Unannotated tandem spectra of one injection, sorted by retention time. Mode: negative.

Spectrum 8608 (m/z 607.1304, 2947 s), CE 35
    mz:546.9327 int:1000
    mz:578.4269 int:873
    mz:409.0513 int:477
    mz:413.0218 int:342
    mz:590.4253 int:297
    mz:193.0257 int:214
    mz:589.4479 int:207
    mz:507.3115 int:205
    mz:197.0158 int:181
    mz:265.1441 int:162
    mz:563.3503 int:119
    mz:261.2223 int:112
    mz:309.1424 int:109
    mz:564.4465 int:90
    mz:365.0470 int:74
    mz:431.1806 int:73
    mz:353.0796 int:65
    mz:545.4258 int:65
    mz:463.3204 int:58
    mz:505.3232 int:57
    mz:548.1782 int:53
    mz:217.0456 int:52

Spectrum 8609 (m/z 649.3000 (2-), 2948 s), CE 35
    mz:631.3749 int:1000
    mz:520.3570 int:62
    mz:484.2554 int:43

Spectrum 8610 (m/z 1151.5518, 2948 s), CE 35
    mz:1133.4647 int:1000
    mz:1107.6396 int:538
    mz:1132.4866 int:418
    mz:1108.5459 int:356
    mz:627.4942 int:166
    mz:1089.5237 int:133
    mz:1106.8167 int:123
    mz:928.3638 int:119
    mz:1120.0535 int:112
    mz:1129.3745 int:100
    mz:1109.5359 int:78
    mz:1120.7544 int:74
    mz:1090.8330 int:73
    mz:1023.6257 int:73
    mz:923.6167 int:60
    mz:1134.6769 int:59
    mz:1064.4878 int:57
    mz:1115.2584 int:56
    mz:1077.7198 int:55
    mz:949.1985 int:54
    mz:1073.6091 int:52
    mz:1046.8340 int:49

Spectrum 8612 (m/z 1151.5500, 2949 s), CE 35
    mz:1132.5701 int:1000
    mz:1107.4800 int:989
    mz:1133.5967 int:851
    mz:1108.5460 int:500
    mz:1106.5482 int:350
    mz:1120.4760 int:223
    mz:1121.4733 int:156
    mz:1134.6462 int:153
    mz:1109.6464 int:149
    mz:1128.9879 int:121
    mz:602.3789 int:111
    mz:627.3645 int:110
    mz:1089.6008 int:104
    mz:1020.5378 int:89
    mz:926.7844 int:86
    mz:1115.3691 int:85
    mz:970.6805 int:84
    mz:925.9623 int:83
    mz:1046.6893 int:83
    mz:1091.7229 int:80
    mz:1117.2421 int:77
    mz:825.1144 int:75

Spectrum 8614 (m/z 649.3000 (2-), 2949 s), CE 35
    mz:631.3451 int:1000
    mz:625.8411 int:235
    mz:1252.5883 int:59
    mz:520.3684 int:48
    mz:626.5417 int:41

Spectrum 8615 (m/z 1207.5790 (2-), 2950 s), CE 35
    mz:1309.5774 int:1000
    mz:1105.4828 int:902
    mz:1189.5703 int:80
    mz:1308.8319 int:64
    mz:1310.5181 int:52
    mz:1106.5889 int:48

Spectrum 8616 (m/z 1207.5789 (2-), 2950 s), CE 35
    mz:1309.5004 int:1000
    mz:1105.5345 int:862
    mz:1189.6709 int:100
    mz:1106.6636 int:58
    mz:1307.6306 int:57
    mz:1188.5673 int:43
    mz:1164.5372 int:41

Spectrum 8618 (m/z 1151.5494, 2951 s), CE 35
    mz:1133.5430 int:1000
    mz:1132.5292 int:468
    mz:1107.6995 int:397
    mz:1108.5901 int:373
    mz:1106.5854 int:141
    mz:627.5186 int:123
    mz:1119.8440 int:105
    mz:929.5253 int:99
    mz:1109.4570 int:96
    mz:1089.5142 int:95
    mz:928.5538 int:86
    mz:1115.0538 int:85
    mz:1138.9656 int:72
    mz:1124.4216 int:62
    mz:1090.6105 int:61
    mz:839.5801 int:59
    mz:1121.6658 int:58
    mz:1129.1094 int:53
    mz:1115.7251 int:52
    mz:1046.0011 int:50
    mz:943.1298 int:48
    mz:1091.6018 int:47

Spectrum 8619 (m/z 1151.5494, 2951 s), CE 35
    mz:1134.5955 int:1000
    mz:1133.5557 int:483
    mz:1122.6179 int:237
    mz:1108.5938 int:216
    mz:1107.5444 int:165
    mz:1121.3434 int:122
    mz:1116.7389 int:101
    mz:629.6578 int:99
    mz:1090.3695 int:90
    mz:1104.5654 int:85
    mz:628.5082 int:85
    mz:929.5940 int:74
    mz:1109.6858 int:59
    mz:1003.5964 int:53
    mz:1023.7385 int:48
    mz:1120.3551 int:46
    mz:627.4220 int:46
    mz:1126.1080 int:46
    mz:1130.6348 int:44
    mz:774.4761 int:42
    mz:1047.4720 int:41

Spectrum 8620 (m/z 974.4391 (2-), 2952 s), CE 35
    mz:943.6899 int:1000
    mz:934.6931 int:533
    mz:952.5889 int:332
    mz:956.6419 int:274
    mz:1006.3599 int:43

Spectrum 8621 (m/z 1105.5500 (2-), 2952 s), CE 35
    mz:1087.3967 int:1000
    mz:673.5867 int:992
    mz:745.4299 int:512
    mz:763.4894 int:511
    mz:943.5269 int:448
    mz:1043.5361 int:358
    mz:881.5803 int:268
    mz:605.4508 int:252
    mz:1086.3572 int:150
    mz:719.4592 int:141
    mz:1074.4650 int:134
    mz:781.6049 int:123
    mz:899.4379 int:88
    mz:701.3193 int:76
    mz:925.6270 int:74
    mz:453.2938 int:73
    mz:1060.7117 int:60
    mz:1073.3538 int:48
    mz:1069.1196 int:42

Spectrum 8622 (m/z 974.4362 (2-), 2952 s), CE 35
    mz:943.3283 int:1000
    mz:934.4354 int:471
    mz:952.2768 int:467
    mz:956.4151 int:345
    mz:955.4770 int:143
    mz:793.5464 int:121
    mz:794.6675 int:44
    mz:1006.4964 int:43

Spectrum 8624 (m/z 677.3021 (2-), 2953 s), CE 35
    mz:659.4745 int:1000
    mz:658.4512 int:722
    mz:653.9125 int:511
    mz:632.5300 int:463
    mz:633.5582 int:312
    mz:646.5574 int:269
    mz:647.5620 int:191
    mz:654.5889 int:152
    mz:641.3664 int:96
    mz:615.2816 int:86
    mz:571.1444 int:81
    mz:942.7462 int:81
    mz:645.4139 int:75
    mz:546.5240 int:63
    mz:655.5538 int:58
    mz:631.4531 int:56
    mz:661.8406 int:56
    mz:545.4084 int:54
    mz:649.6968 int:53
    mz:314.2397 int:52
    mz:668.2077 int:51
    mz:555.0262 int:45

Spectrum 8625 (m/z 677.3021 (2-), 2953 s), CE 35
    mz:654.3300 int:1000
    mz:659.2767 int:73

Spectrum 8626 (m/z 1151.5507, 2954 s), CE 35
    mz:1133.8594 int:1000
    mz:1134.6262 int:962
    mz:1122.4857 int:410
    mz:1107.9351 int:325
    mz:1109.5381 int:189
    mz:1108.7256 int:185
    mz:1116.5275 int:142
    mz:941.5006 int:116
    mz:770.5872 int:97
    mz:627.5485 int:86
    mz:1092.6782 int:83
    mz:741.5308 int:81
    mz:628.4895 int:79
    mz:1132.3022 int:77
    mz:477.3866 int:74
    mz:1118.1350 int:73
    mz:1090.3948 int:73
    mz:1036.8060 int:72
    mz:866.7527 int:68
    mz:719.9455 int:67
    mz:1110.4724 int:66
    mz:1113.0439 int:64

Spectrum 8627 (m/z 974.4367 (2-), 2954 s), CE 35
    mz:943.4683 int:1000
    mz:934.5883 int:451
    mz:952.4341 int:311
    mz:956.4719 int:244
    mz:1006.4079 int:55
    mz:955.6653 int:48

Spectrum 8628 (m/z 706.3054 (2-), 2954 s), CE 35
    mz:687.4235 int:1000
    mz:675.4442 int:881
    mz:662.5107 int:590
    mz:661.4335 int:386
    mz:688.3535 int:175
    mz:676.4685 int:161
    mz:618.5506 int:129
    mz:525.3082 int:120
    mz:601.1483 int:119
    mz:689.3151 int:113
    mz:1089.4211 int:111
    mz:683.5593 int:108
    mz:267.2815 int:102
    mz:571.2233 int:101
    mz:642.2549 int:100
    mz:460.4027 int:94
    mz:342.2942 int:92
    mz:336.2370 int:92
    mz:435.2340 int:88
    mz:406.5002 int:82
    mz:576.4852 int:81
    mz:643.7344 int:81

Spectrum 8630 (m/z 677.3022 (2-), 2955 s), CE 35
    mz:659.4586 int:1000
    mz:658.4169 int:712
    mz:653.9728 int:684
    mz:633.4923 int:408
    mz:632.5052 int:396
    mz:647.5132 int:291
    mz:646.6331 int:273
    mz:655.3170 int:211
    mz:615.4290 int:131
    mz:626.9859 int:106
    mz:645.5838 int:95
    mz:634.3720 int:86
    mz:545.3762 int:85
    mz:442.6172 int:83
    mz:562.4061 int:62
    mz:640.2490 int:57
    mz:314.0872 int:56
    mz:624.6301 int:55
    mz:343.2589 int:53
    mz:667.7844 int:53
    mz:398.3806 int:52
    mz:537.4822 int:49

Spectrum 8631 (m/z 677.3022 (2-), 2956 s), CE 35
    mz:654.3029 int:1000
    mz:659.3492 int:65

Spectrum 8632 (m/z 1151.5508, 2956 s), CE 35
    mz:1134.5800 int:1000
    mz:1133.6030 int:660
    mz:1122.7129 int:239
    mz:1107.5117 int:200
    mz:1108.6836 int:192
    mz:1120.7954 int:103
    mz:1109.5519 int:73
    mz:847.7976 int:69
    mz:1021.5613 int:66
    mz:1102.8698 int:62
    mz:778.4772 int:54
    mz:1090.1769 int:52
    mz:1104.8104 int:49
    mz:628.3772 int:49
    mz:612.2795 int:47
    mz:1098.5039 int:47
    mz:1126.0945 int:47
    mz:627.5042 int:46
    mz:1023.1655 int:43
    mz:1047.4796 int:42
    mz:1091.8718 int:40

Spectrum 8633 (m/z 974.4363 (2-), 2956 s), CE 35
    mz:943.6894 int:1000
    mz:934.6998 int:488
    mz:952.6540 int:273
    mz:956.7048 int:259
    mz:1006.4312 int:54

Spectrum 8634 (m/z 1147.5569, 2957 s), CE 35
    mz:1105.6035 int:1000
    mz:925.4172 int:322
    mz:1087.5647 int:268
    mz:967.5303 int:237
    mz:1043.5365 int:159
    mz:881.5728 int:146
    mz:1128.4714 int:134
    mz:719.5426 int:112
    mz:763.3807 int:87
    mz:1129.4722 int:78
    mz:899.5906 int:70
    mz:605.3478 int:60
    mz:985.5770 int:56
    mz:767.4720 int:55
    mz:907.6049 int:49
    mz:587.5302 int:45
    mz:835.5276 int:41

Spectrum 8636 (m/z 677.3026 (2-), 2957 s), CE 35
    mz:632.4653 int:1000
    mz:659.4095 int:932
    mz:658.3414 int:646
    mz:646.5115 int:490
    mz:633.4844 int:430
    mz:647.3989 int:312
    mz:654.5849 int:243
    mz:547.4847 int:172
    mz:313.9469 int:140
    mz:645.6237 int:107
    mz:503.3488 int:100
    mz:661.8574 int:98
    mz:668.0607 int:97
    mz:545.5955 int:91
    mz:614.4658 int:83
    mz:548.4698 int:83
    mz:531.3282 int:78
    mz:331.2453 int:70
    mz:476.2104 int:66
    mz:533.3419 int:59
    mz:349.2293 int:58
    mz:611.3622 int:56

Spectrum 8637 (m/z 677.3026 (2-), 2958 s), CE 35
    mz:654.3265 int:1000
    mz:659.2997 int:783
    mz:633.4548 int:377
    mz:647.4997 int:202
    mz:660.3740 int:114
    mz:615.2928 int:65
    mz:641.4057 int:48
    mz:361.4917 int:45
    mz:617.4354 int:44
    mz:668.2249 int:40

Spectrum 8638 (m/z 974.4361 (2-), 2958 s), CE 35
    mz:943.6721 int:1000
    mz:934.7089 int:490
    mz:956.6799 int:283
    mz:952.3840 int:106
    mz:953.0397 int:101

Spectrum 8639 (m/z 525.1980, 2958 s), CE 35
    mz:363.1974 int:1000
    mz:405.2828 int:95
    mz:345.1879 int:86
    mz:507.2499 int:85

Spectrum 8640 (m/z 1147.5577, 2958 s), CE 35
    mz:1105.6132 int:1000
    mz:925.4558 int:430
    mz:1128.5205 int:277
    mz:1087.6866 int:272
    mz:967.5215 int:272
    mz:881.5613 int:204
    mz:719.4541 int:154
    mz:763.4618 int:123
    mz:1043.6334 int:115
    mz:1129.5531 int:104
    mz:907.4124 int:101
    mz:1104.9939 int:75
    mz:899.5992 int:61
    mz:714.3817 int:61
    mz:749.5130 int:57
    mz:1087.0171 int:54
    mz:605.5073 int:52
    mz:985.5597 int:46
    mz:767.5682 int:42
    mz:673.6060 int:41

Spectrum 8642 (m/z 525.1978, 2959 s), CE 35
    mz:363.1594 int:1000
    mz:405.3033 int:89
    mz:345.1940 int:86
    mz:507.2892 int:84

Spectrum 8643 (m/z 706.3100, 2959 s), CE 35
    mz:688.5445 int:1000
    mz:675.4515 int:917
    mz:687.4485 int:764
    mz:661.3105 int:729
    mz:662.4739 int:290
    mz:676.5153 int:255
    mz:552.8047 int:230
    mz:618.2722 int:190
    mz:696.4518 int:171
    mz:571.0850 int:167
    mz:406.2302 int:166
    mz:356.3400 int:149
    mz:689.5242 int:128
    mz:674.8449 int:126
    mz:573.5914 int:122
    mz:633.4105 int:121
    mz:691.5420 int:114
    mz:692.2085 int:111
    mz:586.2880 int:102
    mz:600.3233 int:99
    mz:567.5452 int:93
    mz:407.4004 int:91

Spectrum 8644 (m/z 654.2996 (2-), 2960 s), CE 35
    mz:633.3629 int:1000
    mz:624.3475 int:682
    mz:552.2813 int:465
    mz:632.6313 int:324
    mz:610.4844 int:169
    mz:631.2779 int:141
    mz:623.3723 int:135
    mz:1105.5349 int:104
    mz:635.3208 int:91
    mz:973.5135 int:89
    mz:636.4084 int:87
    mz:1249.6034 int:86
    mz:601.4030 int:81
    mz:1263.6660 int:58
    mz:1087.6362 int:55
    mz:573.4507 int:42

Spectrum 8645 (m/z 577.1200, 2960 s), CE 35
    mz:558.2966 int:1000
    mz:546.4284 int:725
    mz:270.1682 int:572
    mz:269.1360 int:405
    mz:559.3017 int:306
    mz:532.2734 int:281
    mz:547.4409 int:252
    mz:432.2522 int:151
    mz:517.1451 int:150
    mz:242.2639 int:139
    mz:533.2608 int:100
    mz:431.3073 int:96
    mz:476.3539 int:88
    mz:477.3041 int:87
    mz:472.3085 int:67
    mz:567.7421 int:61
    mz:460.5588 int:55
    mz:331.1652 int:54
    mz:568.4958 int:52
    mz:411.4243 int:52
    mz:475.3207 int:51
    mz:271.0995 int:50

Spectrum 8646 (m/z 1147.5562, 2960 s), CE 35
    mz:1105.5459 int:1000
    mz:925.4907 int:387
    mz:1128.4751 int:362
    mz:1087.5065 int:332
    mz:967.4446 int:264
    mz:1043.6639 int:218
    mz:881.4954 int:166
    mz:1129.5632 int:122
    mz:719.4622 int:114
    mz:714.4655 int:111
    mz:763.4549 int:100
    mz:605.4271 int:83
    mz:899.5917 int:73
    mz:587.4513 int:62
    mz:985.6864 int:56
    mz:835.5820 int:49
    mz:1061.6913 int:46

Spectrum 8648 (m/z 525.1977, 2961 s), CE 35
    mz:363.2054 int:1000
    mz:405.2954 int:99
    mz:345.2260 int:83
    mz:507.3071 int:70

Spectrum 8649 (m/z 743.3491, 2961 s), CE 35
    mz:519.3784 int:1000
    mz:725.4934 int:338
    mz:387.2800 int:126
    mz:501.3396 int:99
    mz:241.1879 int:74
    mz:724.7266 int:66
    mz:373.2895 int:47

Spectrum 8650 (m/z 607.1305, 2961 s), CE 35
    mz:547.1035 int:1000
    mz:409.0728 int:325
    mz:588.4625 int:255
    mz:589.3412 int:244
    mz:412.9811 int:241
    mz:193.0531 int:204
    mz:563.2968 int:168
    mz:562.4783 int:155
    mz:261.0289 int:155
    mz:197.0835 int:138
    mz:502.9097 int:102
    mz:545.1371 int:95
    mz:265.1412 int:89
    mz:217.1731 int:77
    mz:371.0206 int:60
    mz:430.9758 int:59
    mz:353.0691 int:58
    mz:308.9572 int:56
    mz:233.1670 int:51
    mz:576.5359 int:42
    mz:546.2678 int:42
    mz:365.2079 int:40

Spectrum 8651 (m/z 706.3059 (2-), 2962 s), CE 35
    mz:661.5578 int:1000
    mz:687.3894 int:971
    mz:675.6166 int:936
    mz:662.4175 int:848
    mz:688.3807 int:673
    mz:689.6465 int:421
    mz:443.4267 int:223
    mz:407.3861 int:214
    mz:618.4110 int:208
    mz:684.9564 int:201
    mz:300.6738 int:192
    mz:671.3293 int:189
    mz:698.0289 int:184
    mz:389.4096 int:154
    mz:434.2817 int:149
    mz:626.6996 int:148
    mz:335.4343 int:145
    mz:477.1476 int:121
    mz:450.1195 int:120
    mz:644.4163 int:118
    mz:619.4717 int:118
    mz:676.7132 int:117

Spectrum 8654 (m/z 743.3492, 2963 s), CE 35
    mz:519.3060 int:1000
    mz:725.4638 int:289
    mz:724.7491 int:176
    mz:241.1348 int:107
    mz:501.4364 int:76
    mz:387.2188 int:69

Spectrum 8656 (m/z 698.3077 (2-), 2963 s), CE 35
    mz:1351.6953 int:1000
    mz:654.4454 int:573
    mz:680.3664 int:403
    mz:679.4114 int:324
    mz:653.5673 int:182
    mz:675.3110 int:158
    mz:1350.9352 int:152
    mz:667.4684 int:124
    mz:624.4001 int:114
    mz:568.5629 int:110
    mz:688.2548 int:91
    mz:636.2631 int:87
    mz:674.4772 int:84
    mz:635.4135 int:68
    mz:633.3602 int:66
    mz:1291.6394 int:65
    mz:668.5760 int:65
    mz:1349.6710 int:58
    mz:342.2795 int:51
    mz:689.5120 int:48
    mz:491.2815 int:48
    mz:625.1470 int:47

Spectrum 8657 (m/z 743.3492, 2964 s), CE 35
    mz:519.3364 int:1000
    mz:520.3915 int:705
    mz:726.4324 int:349
    mz:725.4968 int:304
    mz:241.0726 int:115
    mz:501.3028 int:78
    mz:387.2112 int:69
    mz:242.1212 int:45
    mz:223.1045 int:41

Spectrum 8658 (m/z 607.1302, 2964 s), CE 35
    mz:562.3712 int:1000
    mz:588.3310 int:587
    mz:589.2106 int:233
    mz:597.6153 int:202
    mz:563.4222 int:199
    mz:576.3801 int:175
    mz:545.3747 int:72
    mz:261.0644 int:70
    mz:571.3279 int:66
    mz:214.0732 int:60
    mz:544.3857 int:59
    mz:476.4225 int:48
    mz:577.4616 int:44
    mz:253.0208 int:43
    mz:488.2834 int:43
    mz:505.3970 int:41
    mz:498.3810 int:41
    mz:434.5084 int:40

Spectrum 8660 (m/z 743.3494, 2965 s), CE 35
    mz:519.3560 int:1000
    mz:725.4245 int:345
    mz:241.1035 int:82
    mz:501.3037 int:61
    mz:724.3345 int:43

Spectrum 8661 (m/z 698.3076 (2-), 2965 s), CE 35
    mz:1351.6007 int:1000
    mz:675.2292 int:227
    mz:654.3881 int:200
    mz:679.4410 int:115
    mz:680.4855 int:72
    mz:645.3600 int:65
    mz:653.7137 int:60
    mz:633.4796 int:47
    mz:624.5178 int:45

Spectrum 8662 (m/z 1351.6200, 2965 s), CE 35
    mz:1205.6426 int:1000
    mz:1309.5244 int:829
    mz:1291.4893 int:584
    mz:1187.4626 int:415
    mz:1247.4580 int:348
    mz:1333.4750 int:326
    mz:835.5231 int:318
    mz:1025.5718 int:191
    mz:1189.5892 int:148
    mz:1043.7052 int:132
    mz:881.5021 int:130
    mz:991.5121 int:113
    mz:1009.5029 int:93
    mz:967.3323 int:91
    mz:817.4564 int:84
    mz:925.6476 int:72
    mz:1332.7656 int:70
    mz:949.4653 int:60
    mz:877.4287 int:58
    mz:863.5200 int:55
    mz:1147.5630 int:55
    mz:673.4592 int:51

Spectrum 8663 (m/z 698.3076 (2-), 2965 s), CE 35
    mz:1351.5531 int:1000
    mz:654.2904 int:292
    mz:675.2980 int:232
    mz:1352.5565 int:182
    mz:624.3514 int:70
    mz:645.2742 int:68
    mz:1291.6085 int:41

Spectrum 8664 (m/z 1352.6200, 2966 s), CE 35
    mz:1205.5576 int:1000
    mz:1309.5084 int:736
    mz:1291.5437 int:511
    mz:1333.4243 int:404
    mz:1187.5983 int:351
    mz:835.4467 int:346
    mz:1206.5558 int:326
    mz:1247.5092 int:315
    mz:1310.6335 int:308
    mz:1043.4795 int:236
    mz:1292.5273 int:231
    mz:1009.5668 int:203
    mz:1025.5240 int:187
    mz:817.3929 int:168
    mz:1189.5094 int:165
    mz:991.3652 int:165
    mz:1248.5310 int:158
    mz:1334.5535 int:135
    mz:881.5449 int:122
    mz:949.4208 int:107
    mz:925.6116 int:92
    mz:967.5336 int:90

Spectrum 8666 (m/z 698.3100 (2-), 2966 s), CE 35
    mz:1351.5616 int:1000
    mz:654.3154 int:387
    mz:675.2151 int:231
    mz:679.4058 int:88
    mz:680.4183 int:64
    mz:624.3528 int:60
    mz:1291.5048 int:58
    mz:645.3079 int:58
    mz:653.6526 int:56

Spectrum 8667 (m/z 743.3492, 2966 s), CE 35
    mz:519.2953 int:1000
    mz:520.2943 int:796
    mz:726.4421 int:337
    mz:725.3829 int:260
    mz:241.1354 int:110
    mz:501.4119 int:65
    mz:502.3631 int:47
    mz:223.1382 int:44
    mz:387.1244 int:42
    mz:242.0326 int:41

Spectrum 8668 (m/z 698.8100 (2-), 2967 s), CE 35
    mz:1351.5492 int:1000
    mz:654.3819 int:314
    mz:675.2459 int:228
    mz:1352.6346 int:185
    mz:645.3801 int:97
    mz:624.3588 int:64
    mz:1291.6221 int:47

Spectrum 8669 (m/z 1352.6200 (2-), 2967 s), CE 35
    mz:1205.5363 int:1000
    mz:1309.5009 int:637
    mz:1206.6017 int:604
    mz:1291.5128 int:538
    mz:1310.5602 int:500
    mz:1292.5480 int:368
    mz:835.4172 int:351
    mz:1187.5496 int:325
    mz:1333.5492 int:321
    mz:1043.4725 int:272
    mz:1248.4861 int:235
    mz:1247.4789 int:235
    mz:1009.4742 int:233
    mz:817.5030 int:159
    mz:1188.6271 int:154
    mz:1334.6821 int:128
    mz:1190.5443 int:123
    mz:836.4794 int:118
    mz:991.5182 int:111
    mz:673.4176 int:109
    mz:1189.5099 int:109
    mz:1010.4731 int:85

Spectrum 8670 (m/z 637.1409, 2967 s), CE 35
    mz:619.4427 int:1000
    mz:577.0186 int:962
    mz:413.0773 int:659
    mz:457.4498 int:379
    mz:618.4407 int:359
    mz:291.1202 int:278
    mz:593.4849 int:252
    mz:438.8952 int:212
    mz:196.9733 int:208
    mz:223.0120 int:185
    mz:592.4157 int:163
    mz:475.3080 int:149
    mz:537.4741 int:139
    mz:265.0443 int:105
    mz:369.1332 int:92
    mz:606.1652 int:88
    mz:379.1325 int:82
    mz:355.4210 int:77
    mz:431.2235 int:71
    mz:441.2275 int:68
    mz:589.5256 int:67
    mz:459.4096 int:64

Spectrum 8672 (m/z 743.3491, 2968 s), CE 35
    mz:519.3260 int:1000
    mz:520.4062 int:492
    mz:725.5071 int:309
    mz:726.4605 int:219
    mz:241.1605 int:111
    mz:501.3168 int:69
    mz:242.1529 int:43

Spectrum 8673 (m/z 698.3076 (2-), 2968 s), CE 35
    mz:1351.5399 int:1000
    mz:654.3646 int:309
    mz:675.3801 int:213
    mz:1352.6840 int:206
    mz:624.4330 int:76
    mz:645.4853 int:73

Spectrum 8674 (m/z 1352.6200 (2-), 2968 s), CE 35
    mz:1205.5232 int:1000
    mz:1309.5715 int:771
    mz:1291.5549 int:627
    mz:1187.5105 int:483
    mz:835.4985 int:424
    mz:1333.5127 int:401
    mz:1206.6353 int:396
    mz:1310.6399 int:379
    mz:1043.4659 int:274
    mz:1247.4552 int:268
    mz:1292.5419 int:228
    mz:1025.5367 int:217
    mz:1248.4954 int:200
    mz:1009.5845 int:191
    mz:817.4146 int:181
    mz:991.3932 int:175
    mz:1188.5889 int:168
    mz:1189.6964 int:134
    mz:1334.6198 int:127
    mz:673.5171 int:117
    mz:925.5385 int:112
    mz:877.4088 int:109

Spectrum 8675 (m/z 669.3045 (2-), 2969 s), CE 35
    mz:625.6050 int:1000
    mz:651.4803 int:655
    mz:639.5091 int:470
    mz:624.7537 int:324
    mz:650.6573 int:216
    mz:538.4686 int:147
    mz:646.2965 int:140
    mz:652.4721 int:122
    mz:554.4178 int:117
    mz:581.5184 int:114
    mz:633.3600 int:95
    mz:305.4203 int:95
    mz:634.6182 int:83
    mz:467.2480 int:73
    mz:355.1909 int:70
    mz:622.9432 int:64
    mz:518.2938 int:56
    mz:1043.4180 int:56
    mz:638.4202 int:56
    mz:507.4022 int:56
    mz:311.2334 int:55
    mz:391.9199 int:53

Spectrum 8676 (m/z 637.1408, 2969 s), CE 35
    mz:577.0666 int:1000
    mz:619.3260 int:871
    mz:413.0732 int:769
    mz:593.4899 int:257
    mz:291.0244 int:251
    mz:438.9361 int:245
    mz:197.1412 int:218
    mz:459.4474 int:216
    mz:618.2740 int:208
    mz:223.1475 int:171
    mz:457.3614 int:170
    mz:431.1645 int:148
    mz:575.4896 int:113
    mz:475.3145 int:111
    mz:265.0661 int:86
    mz:533.2214 int:83
    mz:355.2854 int:81
    mz:601.3475 int:78
    mz:620.3012 int:64
    mz:379.1733 int:64
    mz:607.4186 int:63
    mz:247.1530 int:62

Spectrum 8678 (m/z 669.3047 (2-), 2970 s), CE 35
    mz:646.6557 int:1000
    mz:624.4766 int:697
    mz:606.4321 int:463
    mz:639.5640 int:390
    mz:625.3047 int:295
    mz:651.4724 int:283
    mz:539.5269 int:274
    mz:475.3737 int:247
    mz:638.3908 int:204
    mz:441.4615 int:182
    mz:583.3824 int:182
    mz:399.4344 int:164
    mz:650.5444 int:144
    mz:633.6432 int:143
    mz:538.3853 int:141
    mz:649.6290 int:140
    mz:355.2258 int:125
    mz:371.5452 int:114
    mz:493.9617 int:114
    mz:457.5507 int:112
    mz:333.1053 int:109
    mz:577.5874 int:98

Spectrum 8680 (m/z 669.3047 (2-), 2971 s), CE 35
    mz:646.3828 int:1000

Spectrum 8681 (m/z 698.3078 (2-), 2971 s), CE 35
    mz:1351.5793 int:1000
    mz:1352.5300 int:490
    mz:654.4402 int:456
    mz:675.3880 int:325
    mz:645.4983 int:78
    mz:624.5477 int:77
    mz:1291.5980 int:47
    mz:633.6931 int:44

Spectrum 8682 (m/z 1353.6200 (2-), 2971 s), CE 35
    mz:1206.3867 int:1000
    mz:1310.5750 int:699
    mz:1292.6593 int:384
    mz:1188.5754 int:328
    mz:1334.5051 int:286
    mz:1248.4553 int:281
    mz:1311.6270 int:240
    mz:836.4993 int:199
    mz:1309.7542 int:174
    mz:1207.6509 int:160
    mz:1189.5430 int:145
    mz:1044.6504 int:141
    mz:1293.5117 int:139
    mz:1190.5896 int:125
    mz:992.4791 int:120
    mz:835.5107 int:115
    mz:1026.5850 int:94
    mz:818.5527 int:85
    mz:968.4414 int:79
    mz:1043.8246 int:78
    mz:1009.4387 int:77
    mz:1249.6038 int:76

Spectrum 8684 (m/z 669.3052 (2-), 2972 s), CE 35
    mz:625.3876 int:1000
    mz:624.3814 int:989
    mz:639.4860 int:970
    mz:651.3074 int:958
    mz:650.4750 int:549
    mz:638.3687 int:306
    mz:539.6432 int:260
    mz:659.7129 int:238
    mz:646.3359 int:232
    mz:207.2305 int:183
    mz:553.5611 int:174
    mz:538.9227 int:170
    mz:357.4754 int:139
    mz:540.5839 int:136
    mz:409.1176 int:132
    mz:1129.5045 int:130
    mz:354.2867 int:128
    mz:493.5980 int:124
    mz:314.5479 int:117
    mz:345.4072 int:114
    mz:281.3059 int:113
    mz:633.5712 int:100

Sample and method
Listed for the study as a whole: food metagenome, blank sample
Acquired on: LTQ-FT (Thermo Fisher Scientific)
This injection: food: Natto; organism: food metagenome
Dataset: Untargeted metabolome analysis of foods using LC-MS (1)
